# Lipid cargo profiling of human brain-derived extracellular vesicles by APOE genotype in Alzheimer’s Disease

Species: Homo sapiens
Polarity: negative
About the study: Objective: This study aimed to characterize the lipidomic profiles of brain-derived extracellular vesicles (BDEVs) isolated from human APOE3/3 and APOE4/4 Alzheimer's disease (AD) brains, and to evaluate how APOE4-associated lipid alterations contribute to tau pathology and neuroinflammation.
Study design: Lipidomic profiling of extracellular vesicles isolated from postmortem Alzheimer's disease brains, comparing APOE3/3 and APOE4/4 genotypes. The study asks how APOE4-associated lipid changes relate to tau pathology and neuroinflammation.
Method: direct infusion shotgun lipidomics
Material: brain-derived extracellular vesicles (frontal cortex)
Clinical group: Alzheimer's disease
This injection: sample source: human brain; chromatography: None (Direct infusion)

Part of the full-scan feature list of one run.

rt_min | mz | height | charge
2.83 | 809.518 | 8.0e4 | -
2.83 | 932.524 | 7.7e4 | -
2.83 | 821.536 | 7.1e4 | -
2.83 | 722.514 | 6.9e4 | -
2.83 | 792.555 | 6.6e4 | 1
2.83 | 725.478 | 6.6e4 | -
2.83 | 814.525 | 5.9e4 | -
2.83 | 796.600 | 5.8e4 | -
2.83 | 854.522 | 5.5e4 | -
2.83 | 750.504 | 5.5e4 | 2
2.83 | 798.531 | 5.3e4 | -
2.83 | 823.533 | 5.0e4 | -
2.83 | 841.536 | 4.9e4 | -
2.83 | 893.539 | 4.8e4 | -
2.83 | 807.503 | 4.5e4 | -
2.83 | 830.520 | 4.4e4 | -
2.83 | 937.943 | 4.3e4 | -
2.83 | 776.438 | 4.3e4 | -
2.83 | 809.938 | 4.2e4 | -
2.83 | 779.521 | 4.1e4 | -
2.83 | 920.926 | 4.1e4 | -
2.83 | 986.937 | 4.1e4 | -
2.83 | 727.493 | 4.0e4 | -
2.83 | 653.493 | 3.8e4 | -
2.83 | 562.589 | 3.7e4 | -
2.83 | 914.504 | 3.5e4 | -
2.83 | 954.929 | 3.4e4 | -
2.84 | 818.549 | 7.9e4 | 1
2.84 | 812.509 | 6.0e4 | -
2.84 | 723.982 | 4.2e4 | -
2.84 | 711.627 | 3.6e4 | -
2.84 | 800.509 | 3.5e4 | -
2.84 | 560.591 | 3.3e4 | -
2.84 | 557.213 | 3.0e4 | -
2.84 | 594.380 | 2.9e4 | -
2.84 | 580.363 | 2.7e4 | -
2.85 | 868.564 | 3.3e4 | -
2.86 | 852.506 | 1.1e5 | 1
2.86 | 878.667 | 5.4e4 | -
2.86 | 644.559 | 3.1e4 | -
2.87 | 772.535 | 7.1e4 | -
2.87 | 854.936 | 4.4e4 | -
2.90 | 700.502 | 1.0e5 | -
2.90 | 554.955 | 4.2e4 | -
2.90 | 587.319 | 3.5e4 | -
2.91 | 914.641 | 1.3e5 | -
2.91 | 842.935 | 1.3e5 | -
2.91 | 764.523 | 1.3e5 | -
2.91 | 724.487 | 1.3e5 | -
2.91 | 973.786 | 1.2e5 | -
2.91 | 810.565 | 8.2e4 | -
2.91 | 804.541 | 7.9e4 | -
2.91 | 865.575 | 7.7e4 | -
2.91 | 674.268 | 7.6e4 | -
2.91 | 556.305 | 7.0e4 | -
2.91 | 976.932 | 6.9e4 | -
2.91 | 837.584 | 6.5e4 | -
2.91 | 881.521 | 6.5e4 | -
2.91 | 723.480 | 6.3e4 | -
2.91 | 902.548 | 6.3e4 | -
2.91 | 767.940 | 6.2e4 | -
2.91 | 715.004 | 6.1e4 | -
2.91 | 858.626 | 6.0e4 | -
2.91 | 684.946 | 5.6e4 | -
2.91 | 729.545 | 5.4e4 | -
2.91 | 711.479 | 5.4e4 | -
2.91 | 694.476 | 5.1e4 | -
2.91 | 592.363 | 5.1e4 | -
2.91 | 805.503 | 4.9e4 | -
2.91 | 922.658 | 4.7e4 | -
2.91 | 784.507 | 4.6e4 | -
2.91 | 601.324 | 4.3e4 | -
2.91 | 858.929 | 4.3e4 | -
2.91 | 681.525 | 4.1e4 | -
2.91 | 620.358 | 3.8e4 | -
2.94 | 854.936 | 3.0e4 | -
2.94 | 787.856 | 2.5e4 | -
2.96 | 920.926 | 5.2e4 | -
2.96 | 701.532 | 1.3e5 | -
2.96 | 794.569 | 1.3e5 | 1
2.96 | 842.594 | 1.2e5 | -
2.96 | 900.626 | 8.5e4 | 1
2.96 | 792.555 | 7.6e4 | -
2.96 | 741.505 | 7.4e4 | -
2.96 | 842.550 | 6.1e4 | -
2.96 | 823.566 | 5.8e4 | -
2.96 | 782.533 | 5.4e4 | -
2.96 | 830.630 | 4.6e4 | -
2.96 | 808.528 | 4.6e4 | -
2.96 | 865.504 | 4.3e4 | -
2.96 | 724.530 | 4.3e4 | -
2.96 | 903.608 | 4.2e4 | -
2.96 | 779.521 | 3.8e4 | -
2.96 | 930.636 | 3.8e4 | -
2.96 | 828.577 | 3.7e4 | -
2.97 | 786.568 | 1.3e5 | -
2.97 | 825.550 | 1.2e5 | -
2.97 | 841.581 | 1.0e5 | -
2.97 | 631.545 | 1.0e5 | -
2.97 | 674.485 | 9.7e4 | -
2.97 | 821.632 | 9.6e4 | -
2.97 | 859.534 | 9.0e4 | -
2.97 | 708.438 | 9.0e4 | 1
2.97 | 820.515 | 9.0e4 | -
2.97 | 818.583 | 8.2e4 | -
2.97 | 780.570 | 7.3e4 | -
2.97 | 746.514 | 7.2e4 | -
2.97 | 850.649 | 6.7e4 | -
2.97 | 812.509 | 6.4e4 | -
2.97 | 826.491 | 5.7e4 | -
2.97 | 752.534 | 5.5e4 | -
2.97 | 763.511 | 5.4e4 | -
2.97 | 587.245 | 5.3e4 | -
2.97 | 796.515 | 5.2e4 | -
2.97 | 562.315 | 4.7e4 | -
2.97 | 641.351 | 4.5e4 | -
2.97 | 870.515 | 4.2e4 | -
2.97 | 773.554 | 4.0e4 | -
2.97 | 655.564 | 3.9e4 | -
2.97 | 617.948 | 3.9e4 | -
2.97 | 975.785 | 3.8e4 | -
2.97 | 819.519 | 3.5e4 | -
2.97 | 808.512 | 3.5e4 | -
2.97 | 560.591 | 3.2e4 | -
2.97 | 594.342 | 3.1e4 | -
2.97 | 753.564 | 2.8e4 | -
2.98 | 712.989 | 1.1e5 | -
3.00 | 800.509 | 4.0e4 | -
3.00 | 603.477 | 3.9e4 | -
3.00 | 711.627 | 2.6e4 | -
3.03 | 723.480 | 4.4e4 | -
3.03 | 601.953 | 4.0e4 | -
3.03 | 643.449 | 3.6e4 | -
3.04 | 751.005 | 3.0e4 | -
3.05 | 610.452 | 3.7e4 | -
3.05 | 700.486 | 3.0e4 | -
3.07 | 627.477 | 4.2e4 | -
3.07 | 839.642 | 4.2e4 | -
3.07 | 779.521 | 4.0e4 | -
3.07 | 860.540 | 3.9e4 | -
3.07 | 930.636 | 3.8e4 | -
3.07 | 641.351 | 3.7e4 | -
3.07 | 661.548 | 3.5e4 | -
3.07 | 790.941 | 3.3e4 | -
3.07 | 835.647 | 3.3e4 | -
3.07 | 614.529 | 3.0e4 | -
3.07 | 737.510 | 3.0e4 | -
3.07 | 593.452 | 2.9e4 | -
3.07 | 800.935 | 2.9e4 | -
3.07 | 793.439 | 2.6e4 | -
3.08 | 699.480 | 5.4e4 | -
3.08 | 835.569 | 3.4e4 | -
3.08 | 788.977 | 3.2e4 | -
3.09 | 925.927 | 3.3e4 | -
3.10 | 566.443 | 3.9e4 | -
3.10 | 784.506 | 3.9e4 | -
3.10 | 711.982 | 3.1e4 | -
3.10 | 575.948 | 2.9e4 | -
3.11 | 859.534 | 6.3e4 | -
3.11 | 721.504 | 5.6e4 | -
3.11 | 725.514 | 5.6e4 | -
3.11 | 634.337 | 4.5e4 | -
3.11 | 812.509 | 4.2e4 | -
3.11 | 868.609 | 4.1e4 | -
3.11 | 804.540 | 4.0e4 | -
3.11 | 594.380 | 4.0e4 | -
3.11 | 771.518 | 3.5e4 | -
3.11 | 854.521 | 3.2e4 | -
3.12 | 863.640 | 1.1e5 | -
3.12 | 892.646 | 9.0e4 | -
3.12 | 809.517 | 8.2e4 | -
3.12 | 968.946 | 7.4e4 | -
3.12 | 949.531 | 6.3e4 | -
3.12 | 769.519 | 4.3e4 | -
3.12 | 788.583 | 3.8e4 | -
3.12 | 881.502 | 3.5e4 | -
3.12 | 919.676 | 3.2e4 | -
3.12 | 652.384 | 3.2e4 | -
3.13 | 567.437 | 2.7e4 | -
3.16 | 723.480 | 2.8e4 | -
3.17 | 554.955 | 2.4e4 | -
3.17 | 601.953 | 2.1e4 | -
3.17 | 659.539 | 2.6e4 | -
3.18 | 594.342 | 2.2e4 | -
3.19 | 866.659 | 2.6e4 | -
3.19 | 919.840 | 2.1e4 | -
3.20 | 854.936 | 2.8e4 | -
3.23 | 802.522 | 1.2e5 | -
3.23 | 684.608 | 1.1e5 | -
3.23 | 751.529 | 1.1e5 | -
3.23 | 582.284 | 1.0e5 | -
3.23 | 770.954 | 9.6e4 | -
3.23 | 772.552 | 8.9e4 | -
3.23 | 708.439 | 8.8e4 | -
3.23 | 882.515 | 8.8e4 | -
3.23 | 917.542 | 8.7e4 | -
3.23 | 843.596 | 7.7e4 | -
3.23 | 742.498 | 7.4e4 | -
3.23 | 564.331 | 7.1e4 | -
3.23 | 558.333 | 7.1e4 | -
3.23 | 812.582 | 6.5e4 | -
3.23 | 936.844 | 6.2e4 | -
3.23 | 684.946 | 5.9e4 | -
3.23 | 699.480 | 5.7e4 | 2
3.23 | 560.455 | 5.1e4 | -
3.23 | 559.213 | 5.1e4 | -
3.23 | 780.517 | 5.0e4 | -
3.23 | 975.923 | 4.8e4 | -
3.23 | 870.550 | 4.6e4 | -
3.23 | 650.368 | 4.5e4 | -
3.23 | 575.948 | 4.5e4 | -
3.23 | 901.629 | 4.2e4 | -
3.23 | 690.946 | 3.8e4 | -
3.23 | 844.948 | 3.8e4 | -
3.23 | 681.524 | 3.7e4 | -
3.23 | 852.577 | 1.4e5 | 1
3.23 | 693.472 | 1.4e5 | -
3.23 | 739.005 | 1.3e5 | 2
3.23 | 892.932 | 1.3e5 | -
3.23 | 634.949 | 1.3e5 | -
3.23 | 862.610 | 1.3e5 | 1
3.23 | 586.316 | 1.3e5 | -
3.23 | 619.417 | 1.2e5 | 2
3.23 | 901.546 | 1.2e5 | 1
3.23 | 836.945 | 1.2e5 | -
3.23 | 574.479 | 1.2e5 | 1
3.23 | 942.928 | 1.2e5 | -
3.23 | 726.947 | 1.2e5 | -
3.23 | 558.284 | 1.2e5 | -
3.23 | 868.952 | 1.1e5 | -
3.23 | 875.931 | 1.1e5 | -
3.23 | 565.440 | 1.1e5 | -
3.23 | 874.610 | 1.1e5 | 1
3.23 | 763.554 | 1.1e5 | -
3.23 | 820.515 | 1.1e5 | 1
3.23 | 863.640 | 1.1e5 | -
3.23 | 850.525 | 1.1e5 | -
3.23 | 779.581 | 1.0e5 | -
3.23 | 717.942 | 1.0e5 | -
3.23 | 655.508 | 1.0e5 | -
3.23 | 822.530 | 1.0e5 | -
3.23 | 798.564 | 1.0e5 | 1
3.23 | 724.487 | 1.0e5 | -
3.23 | 596.357 | 1.0e5 | -
3.23 | 676.949 | 1.0e5 | -
3.23 | 720.861 | 9.8e4 | -
3.23 | 636.353 | 9.8e4 | -
3.23 | 738.541 | 9.8e4 | -
3.23 | 858.929 | 9.3e4 | -
3.23 | 680.576 | 9.3e4 | 1
3.23 | 711.479 | 9.2e4 | -
3.23 | 844.535 | 9.1e4 | -
3.23 | 721.504 | 9.0e4 | -
3.23 | 832.645 | 8.9e4 | -
3.23 | 736.989 | 8.9e4 | 2
3.23 | 925.927 | 8.8e4 | -
3.23 | 968.946 | 8.8e4 | -
3.23 | 754.540 | 8.7e4 | -
3.23 | 781.537 | 8.5e4 | -
3.23 | 580.964 | 8.4e4 | -
3.23 | 806.532 | 8.4e4 | -
3.23 | 759.942 | 8.3e4 | -
3.23 | 904.950 | 8.3e4 | -
3.23 | 910.940 | 8.3e4 | -
3.23 | 809.518 | 8.1e4 | -
3.23 | 697.611 | 8.1e4 | -
3.23 | 675.942 | 8.0e4 | -
3.23 | 908.926 | 8.0e4 | -
3.23 | 934.944 | 7.9e4 | -
3.23 | 794.951 | 7.9e4 | -
3.23 | 729.545 | 7.8e4 | -
3.23 | 723.498 | 7.8e4 | -
3.23 | 624.955 | 7.7e4 | -
3.23 | 782.533 | 7.6e4 | -
3.23 | 611.097 | 7.3e4 | -
3.23 | 745.504 | 7.3e4 | -
3.23 | 809.939 | 7.2e4 | -
3.23 | 599.321 | 7.1e4 | -
3.23 | 986.937 | 7.1e4 | -
3.23 | 934.539 | 7.0e4 | -
3.23 | 954.844 | 7.0e4 | -
3.23 | 667.945 | 6.9e4 | -
3.23 | 757.504 | 6.9e4 | -
3.23 | 603.477 | 6.8e4 | -
3.23 | 599.529 | 6.8e4 | -
3.23 | 787.856 | 6.7e4 | -
3.23 | 668.379 | 6.5e4 | -
3.23 | 631.489 | 6.4e4 | -
3.23 | 601.953 | 6.2e4 | -
3.23 | 643.448 | 6.1e4 | -
3.23 | 592.363 | 6.1e4 | -
3.23 | 872.843 | 6.1e4 | -
3.23 | 617.948 | 6.1e4 | -
3.23 | 821.536 | 6.0e4 | -
3.23 | 631.508 | 5.9e4 | -
3.23 | 625.945 | 5.8e4 | -
3.23 | 860.595 | 5.8e4 | -
3.23 | 860.658 | 5.7e4 | -
3.23 | 660.450 | 5.7e4 | 2
3.23 | 767.939 | 5.6e4 | -
3.23 | 902.937 | 5.5e4 | -
3.23 | 590.953 | 5.4e4 | -
3.23 | 752.561 | 5.4e4 | -
3.23 | 808.933 | 5.3e4 | -
3.23 | 842.549 | 5.3e4 | -
3.23 | 562.315 | 5.1e4 | -
3.23 | 817.936 | 5.0e4 | -
3.23 | 653.493 | 5.0e4 | -
3.23 | 659.539 | 4.9e4 | -
3.23 | 769.519 | 4.9e4 | -
3.23 | 902.841 | 4.9e4 | -
3.23 | 608.953 | 4.8e4 | -
3.23 | 890.687 | 4.6e4 | -
3.23 | 587.245 | 4.5e4 | -
3.23 | 558.956 | 4.5e4 | -
3.26 | 820.952 | 2.2e4 | -
3.27 | 694.958 | 4.1e4 | -
3.30 | 554.954 | 3.5e4 | -
3.32 | 859.664 | 1.3e5 | -
3.32 | 894.625 | 5.7e4 | -
3.32 | 841.536 | 4.2e4 | -
3.32 | 779.521 | 3.9e4 | -
3.32 | 902.936 | 2.6e4 | -
3.33 | 889.673 | 1.4e5 | -
3.33 | 763.553 | 1.3e5 | -
3.33 | 656.576 | 1.3e5 | 1
3.33 | 794.569 | 1.2e5 | -
3.33 | 877.674 | 1.2e5 | 1
3.33 | 835.628 | 1.1e5 | -
3.33 | 842.628 | 1.1e5 | -
3.33 | 764.523 | 1.0e5 | 1
3.33 | 703.521 | 9.7e4 | -
3.33 | 722.514 | 9.6e4 | -
3.33 | 902.607 | 8.8e4 | -
3.33 | 834.565 | 8.6e4 | -
3.33 | 821.632 | 8.2e4 | -
3.33 | 717.528 | 8.0e4 | -
3.33 | 934.666 | 7.2e4 | -
3.33 | 763.511 | 6.9e4 | -
3.33 | 796.515 | 6.3e4 | -
3.33 | 943.805 | 6.1e4 | -
3.33 | 654.560 | 6.0e4 | -
3.33 | 853.509 | 5.9e4 | 1
3.33 | 823.566 | 5.8e4 | -
3.33 | 826.491 | 5.7e4 | -
3.33 | 810.566 | 5.5e4 | -
3.33 | 839.642 | 5.4e4 | -
3.33 | 634.337 | 5.3e4 | -
3.33 | 851.528 | 5.2e4 | -
3.33 | 830.630 | 4.9e4 | -
3.33 | 814.525 | 4.9e4 | -
3.33 | 694.476 | 4.8e4 | -
3.33 | 769.519 | 4.8e4 | -
3.33 | 837.624 | 4.7e4 | -
3.33 | 744.955 | 4.6e4 | -
3.33 | 610.452 | 4.6e4 | -
3.33 | 874.675 | 4.6e4 | -
3.33 | 850.667 | 4.2e4 | -
3.33 | 838.525 | 4.2e4 | -
3.33 | 802.960 | 4.2e4 | -
3.33 | 644.559 | 4.1e4 | -
3.33 | 798.531 | 4.0e4 | -
3.33 | 870.516 | 4.0e4 | -
3.33 | 920.926 | 4.0e4 | -
3.33 | 807.504 | 3.7e4 | -
3.33 | 954.930 | 3.7e4 | -
3.33 | 745.523 | 3.7e4 | -
3.33 | 805.503 | 3.6e4 | -
3.33 | 614.529 | 3.4e4 | -
3.33 | 870.624 | 3.3e4 | -
3.33 | 949.567 | 3.2e4 | -
3.34 | 780.570 | 8.3e4 | 1
3.34 | 976.932 | 5.8e4 | -
3.34 | 881.520 | 5.1e4 | -
3.34 | 828.514 | 4.8e4 | -
3.34 | 856.538 | 4.3e4 | -
3.34 | 711.627 | 3.6e4 | -
3.34 | 827.564 | 3.5e4 | -
3.34 | 764.538 | 3.2e4 | -
3.34 | 920.945 | 3.2e4 | -
3.35 | 892.646 | 1.1e5 | -
3.35 | 893.539 | 5.4e4 | -
3.35 | 711.479 | 5.2e4 | 2
3.35 | 808.512 | 4.9e4 | -
3.35 | 755.543 | 4.3e4 | -
3.35 | 736.488 | 4.1e4 | -
3.35 | 865.504 | 3.6e4 | -
3.35 | 886.943 | 3.1e4 | -
3.36 | 793.559 | 3.1e4 | -
3.37 | 699.982 | 3.7e4 | -
3.37 | 795.573 | 3.6e4 | -
3.37 | 592.363 | 3.5e4 | -
3.37 | 830.550 | 3.4e4 | -
3.37 | 690.946 | 2.9e4 | -
3.37 | 729.545 | 4.3e4 | -
3.37 | 562.315 | 4.3e4 | -
3.37 | 723.480 | 3.6e4 | -
3.38 | 650.369 | 3.4e4 | -
3.39 | 715.005 | 4.2e4 | -
3.39 | 844.948 | 3.1e4 | -
